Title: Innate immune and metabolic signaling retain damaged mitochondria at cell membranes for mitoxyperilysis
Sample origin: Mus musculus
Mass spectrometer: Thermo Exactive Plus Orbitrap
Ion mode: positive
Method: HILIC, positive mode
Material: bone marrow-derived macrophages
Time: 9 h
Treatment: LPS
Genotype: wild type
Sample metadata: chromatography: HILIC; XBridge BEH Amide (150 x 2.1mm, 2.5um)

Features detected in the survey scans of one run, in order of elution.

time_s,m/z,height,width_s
857,190.0861,1.0e6,14
857,79.0541,5.9e5,11
857,222.0298,5.8e5,23
857,145.1698,5.5e5,28
857,148.0755,5.3e5,11
857,223.0138,5.2e5,23
857,89.1072,4.9e5,23
857,250.0609,4.8e5,25
857,284.0216,4.5e5,18
857,105.0900,4.2e5,59
857,423.0603,3.8e5,9
857,146.9802,3.3e5,40
857,71.0370,2.9e5,92
857,117.1385,2.8e5,25
857,554.0555,2.5e5,14
857,153.0756,2.4e5,21
857,104.0617,2.3e5,11
857,99.0440,2.1e5,25
857,397.0435,2.0e5,108
857,337.1416,2.0e5,30
859,257.9819,3.2e6,16
859,446.0527,2.1e6,84
859,444.0557,1.9e6,84
859,129.1385,1.6e6,23
859,709.0702,1.4e6,92
859,391.0523,1.3e6,87
859,393.0494,1.3e6,92
859,814.9815,1.1e6,20
859,115.9574,8.4e5,28
859,442.0586,7.7e5,28
859,344.0403,7.3e5,108
859,120.1158,7.2e5,14
859,144.9820,6.8e5,40
859,166.0301,6.6e5,18
859,299.0083,6.2e5,14
859,395.0464,6.2e5,92
859,166.1433,5.8e5,11
859,261.9746,5.6e5,14
859,105.0698,5.4e5,11
859,128.0527,5.2e5,25
859,800.9660,4.7e5,16
859,121.0646,4.7e5,16
859,158.1650,4.5e5,28
859,113.0474,4.3e5,14
859,147.0106,4.1e5,25
859,112.1119,3.6e5,23
859,238.0610,3.4e5,16
859,182.0670,3.0e5,18
859,721.0526,2.8e5,49
859,266.0741,2.8e5,11
859,301.0040,2.7e5,11
859,132.9839,2.6e5,28
859,120.0946,2.4e5,9
859,217.0637,2.3e5,14
859,552.0594,2.3e5,56
859,148.0426,2.2e5,28
861,134.1174,2.8e6,9
861,801.9732,9.4e5,18
861,719.0554,6.5e5,101
861,182.0481,5.4e5,9
861,773.9420,5.1e5,14
861,90.0630,4.6e5,144
861,825.9726,2.9e5,11
861,117.9544,2.8e5,23
861,339.0463,2.3e5,115
861,80.0494,2.3e5,23
861,805.9761,2.2e5,9
861,733.9552,2.1e5,16
861,302.2065,2.0e5,11
863,292.1018,3.0e6,14
863,295.1643,2.3e6,11
863,126.1025,1.9e6,16
863,433.2468,1.4e6,14
863,263.1383,1.3e6,16
863,786.8863,1.2e6,9
863,191.0482,1.2e6,14
863,678.9005,1.1e6,7
863,770.9176,1.0e6,9
863,209.0917,1.0e6,11
863,750.9208,1.0e6,9
863,520.5081,8.7e5,9
863,700.5693,4.9e5,9
863,109.0758,4.8e5,11
863,132.0614,4.7e5,11
863,389.0760,4.4e5,11
863,788.4589,3.7e5,9
863,781.9083,3.7e5,11
863,669.8962,3.7e5,9
863,309.1258,3.6e5,56
863,538.5188,3.0e5,9
863,302.1491,3.0e5,11
863,841.9391,2.6e5,14
863,126.0218,2.5e5,21
863,84.0443,2.3e5,30
863,828.9319,2.2e5,14
863,256.0809,2.1e5,14
863,184.9328,2.1e5,30
863,156.1495,2.0e5,28
866,248.0421,2.5e6,11
866,133.0988,1.4e6,14
866,355.0918,1.2e6,11
866,126.0548,8.8e5,18
866,357.0878,7.5e5,7
866,778.9000,6.8e5,11
866,87.0934,6.4e5,14
866,223.9946,4.7e5,11
866,192.0654,4.4e5,11
866,265.0207,3.8e5,11
866,853.4344,2.8e5,11
866,154.0836,2.8e5,11
866,289.0684,2.6e5,9
866,242.0082,2.5e5,9
866,97.0647,2.2e5,28
866,193.0720,2.1e5,25
866,73.0647,2.0e5,11
868,221.9974,2.2e6,11
868,263.0237,1.5e6,11
868,222.0967,1.2e6,11
868,176.0374,9.9e5,25
868,132.1416,7.1e5,14
868,168.0653,7.0e5,16
868,266.1082,6.0e5,9
868,369.1506,5.9e5,11
868,227.9904,5.5e5,11
868,156.9839,5.1e5,32
868,86.1172,4.4e5,11
868,269.0167,4.4e5,11
868,294.2266,3.6e5,14
868,90.0549,3.6e5,9
868,165.0213,3.1e5,25
868,127.0388,2.6e5,14
868,221.0005,2.4e5,9
868,247.0514,2.3e5,9
868,104.0705,2.1e5,28
868,115.0753,2.1e5,11
868,100.0756,2.1e5,28
870,259.1468,2.8e6,9
870,334.1122,1.8e6,12
870,84.9112,1.5e6,9
870,229.2270,5.7e5,7
870,140.0017,4.8e5,49
870,496.1652,4.4e5,12
870,245.0762,3.8e5,18
870,209.0553,3.0e5,14
870,121.0283,2.6e5,14
875,360.9756,3.0e6,19
875,353.1155,1.9e6,21
875,362.9727,1.3e6,19
875,731.9969,1.3e6,17
875,729.9998,7.6e5,17
875,197.9726,6.9e5,17
875,199.9696,6.7e5,17
875,96.9217,5.2e5,26
875,413.9788,4.9e5,17
875,411.9818,4.8e5,17
875,330.0576,4.5e5,14
875,364.9699,3.2e5,14
875,305.9754,2.6e5,17
875,372.0681,2.2e5,12
875,307.9725,2.1e5,12
875,201.9666,2.1e5,14
877,381.9050,2.1e6,14
877,91.9663,6.8e5,17
877,220.8987,4.3e5,10
877,199.0010,4.0e5,35
877,93.9634,2.4e5,12
877,240.7650,2.3e5,19
880,379.9079,2.5e6,14
880,775.8518,2.2e6,10
880,796.7815,2.2e6,10
880,798.7787,2.0e6,10
880,410.6221,1.9e6,10
880,773.8547,1.8e6,10
880,777.8491,1.8e6,10
880,340.6843,1.7e6,10
880,754.9222,1.7e6,14
880,486.5524,1.7e6,10
880,817.7111,1.7e6,10
880,794.7843,1.6e6,10
880,484.5550,1.6e6,10
880,412.6194,1.5e6,10
880,819.7084,1.4e6,10
880,752.9252,1.4e6,14
880,402.8344,1.3e6,10
880,400.8373,1.3e6,10
880,815.7139,1.2e6,10
880,779.8460,1.2e6,10
880,800.7758,1.1e6,10
880,488.5496,1.1e6,10
880,377.9108,1.1e6,14
880,383.9021,1.0e6,12
880,560.4843,1.0e6,10
880,758.9165,9.5e5,12
880,838.6393,8.6e5,10
880,840.6365,8.6e5,10
880,771.8576,8.6e5,10
880,414.6169,8.3e5,10
880,408.6249,8.3e5,10
880,558.4870,7.9e5,10
880,792.7872,7.5e5,10
880,562.4816,7.2e5,10
880,266.7523,6.8e5,10
880,398.8401,6.1e5,10
880,190.8232,6.0e5,10
880,197.0006,5.9e5,33
880,482.5578,5.6e5,10
880,404.8317,5.4e5,10
880,802.7731,5.4e5,10
880,781.8433,5.3e5,10
880,634.4165,5.3e5,10
880,421.7667,5.3e5,10
880,79.9896,5.2e5,21
880,636.4137,5.1e5,10
880,388.6293,5.1e5,14
880,423.7639,5.0e5,10
880,464.5598,4.7e5,12
880,490.5471,4.5e5,10
880,390.6268,4.5e5,12
880,760.9136,4.3e5,10
880,434.9082,4.2e5,10
880,218.9018,4.1e5,10
880,462.5623,4.1e5,12
880,314.6966,3.7e5,17
880,564.4789,3.6e5,10
880,432.9111,3.3e5,10
880,710.3454,3.3e5,10
880,386.6324,3.2e5,12
880,538.4928,2.9e5,10
880,466.5575,2.8e5,12
880,487.9114,2.7e5,10
880,239.8309,2.6e5,10
880,453.8407,2.6e5,10
880,241.8280,2.6e5,10
880,320.7156,2.4e5,12
880,385.8993,2.4e5,10
880,485.9147,2.4e5,10
880,392.6254,2.3e5,12
880,436.9056,2.2e5,10
880,540.4909,2.1e5,10
880,489.9086,2.0e5,10
882,106.0862,9.1e5,10
882,312.7000,3.5e5,14
882,335.8863,2.5e5,12
884,356.9815,1.9e6,17
884,733.9939,1.7e6,19
884,260.0524,1.4e6,10
884,735.9910,1.3e6,17
884,737.9882,7.7e5,17
884,170.0576,5.4e5,10
884,157.9745,5.3e5,35
884,219.0262,4.8e5,10
884,297.9302,4.2e5,10
884,739.9853,4.0e5,17
884,466.9821,3.3e5,17
884,415.9759,3.2e5,14
884,333.8853,3.0e5,10
884,464.9850,2.9e5,14
884,468.9792,2.4e5,14
884,139.9878,2.1e5,46
887,174.0582,2.8e6,12
887,248.0421,2.4e6,12
887,265.0241,2.0e6,9
887,221.9974,1.9e6,9
887,155.9741,1.4e6,30
887,98.5119,1.4e6,35
887,133.0988,9.9e5,9
887,225.9932,8.4e5,9
887,225.9950,7.2e5,9
887,267.0200,7.0e5,9
887,227.9904,6.7e5,9
887,322.0538,4.5e5,9
887,159.9699,2.5e5,37
887,149.9403,2.0e5,33
889,657.2330,2.7e6,9
889,713.0643,2.4e6,7
889,259.1468,2.4e6,12
889,129.1385,2.3e6,9
889,222.0968,1.6e6,12
889,144.0654,1.5e6,12
889,172.9562,1.5e6,37
889,446.0527,1.4e6,7
889,717.0584,1.2e6,7
889,444.0557,1.2e6,7
889,263.0237,1.2e6,9
889,192.0686,1.1e6,12
889,448.0497,1.0e6,7
889,168.0653,1.0e6,12
889,136.0617,1.0e6,12
889,137.0457,9.9e5,12
889,122.0811,9.8e5,12
889,393.0494,9.5e5,7
889,245.0584,9.2e5,9
889,180.0864,8.9e5,12
889,85.0284,8.9e5,9
889,391.0524,8.4e5,9
889,126.0549,8.4e5,9
889,176.0374,6.8e5,12
889,334.1122,6.1e5,9
889,115.0753,5.7e5,9
889,133.9266,5.6e5,30
889,70.0651,5.2e5,12
889,174.9565,4.8e5,40
889,174.9532,4.5e5,37
889,153.0535,4.1e5,12
889,133.9300,4.0e5,37
889,245.0763,4.0e5,12
889,116.0705,3.8e5,12
889,238.7677,3.3e5,19
889,156.1495,2.7e5,14
889,130.0499,2.4e5,12
889,253.0281,2.4e5,9
889,162.0759,2.4e5,17
889,198.2088,2.2e5,12
889,116.0818,2.1e5,14
889,135.9256,2.0e5,33
889,176.9521,2.0e5,35
892,128.0705,3.8e5,12
892,158.1538,3.0e5,14
896,840.3969,1.7e6,16
896,838.3999,1.1e6,16
896,896.3595,8.3e5,16
896,844.3911,8.1e5,16
896,836.4027,5.3e5,14
896,846.3880,4.8e5,14
896,99.5121,4.0e5,55
896,132.9871,2.7e5,14
896,476.9040,2.5e5,16
896,209.0781,2.2e5,14
898,602.5742,1.5e6,16
898,243.0728,1.1e6,18
898,788.4303,7.8e5,16
898,320.7695,7.7e5,16
898,80.9670,4.7e5,9
898,894.3617,3.2e5,14
901,203.2227,1.2e6,11
901,112.1119,8.2e5,23
901,111.0201,4.0e5,37
901,730.4724,3.9e5,14
901,293.2443,2.0e5,11
903,728.4755,9.1e5,14
903,660.5322,9.1e5,14
905,662.5293,2.8e6,16
905,494.6455,2.8e6,16
905,668.5204,2.7e6,16
905,722.4842,2.6e6,16
905,724.4812,2.6e6,16
905,726.4784,2.0e6,16
905,262.1053,1.8e6,11
905,786.4331,1.8e6,16
905,778.4449,1.7e6,16
905,552.6046,1.5e6,16
905,720.4871,1.5e6,16
905,842.3939,1.2e6,16
905,898.3564,1.0e6,16
905,496.6426,6.6e5,16
905,718.4899,4.1e5,14
905,245.0699,3.9e5,18
905,202.0846,3.5e5,9
905,168.1469,3.4e5,14
908,688.5697,3.2e6,16
908,550.6076,2.9e6,16
908,436.6867,2.9e6,16
908,690.5667,2.7e6,16
908,260.8141,2.6e6,18
908,568.6598,1.8e6,9
908,634.6059,1.6e6,11
908,518.6901,1.3e6,11
908,142.9004,1.2e6,18
908,544.6163,1.1e6,16
908,626.6177,1.1e6,16
908,202.8560,9.8e5,18
908,378.7280,8.2e5,16
908,347.8886,7.1e5,9
908,438.6838,6.9e5,16
908,121.9743,5.3e5,18
908,776.4478,4.0e5,14
910,654.6565,3.0e6,7
910,652.6595,2.7e6,7
910,231.9718,2.4e6,7
910,712.6143,2.1e6,7
910,656.6535,1.9e6,7
910,714.6114,1.8e6,7
910,710.6173,1.8e6,7
910,770.5721,1.8e6,7
910,289.9302,1.7e6,7
910,206.8936,1.5e6,7
910,342.8168,1.4e6,9
910,830.5284,1.4e6,7
910,772.5690,1.4e6,7
910,828.5314,1.4e6,7
910,256.0161,1.3e6,7
910,208.8906,1.2e6,7
910,768.5749,1.2e6,7
910,291.9272,1.0e6,7
910,460.7313,9.9e5,9
910,650.6623,9.8e5,7
910,774.5663,8.6e5,7
910,658.6507,8.3e5,7
910,233.9689,8.2e5,7
910,716.6084,7.7e5,7
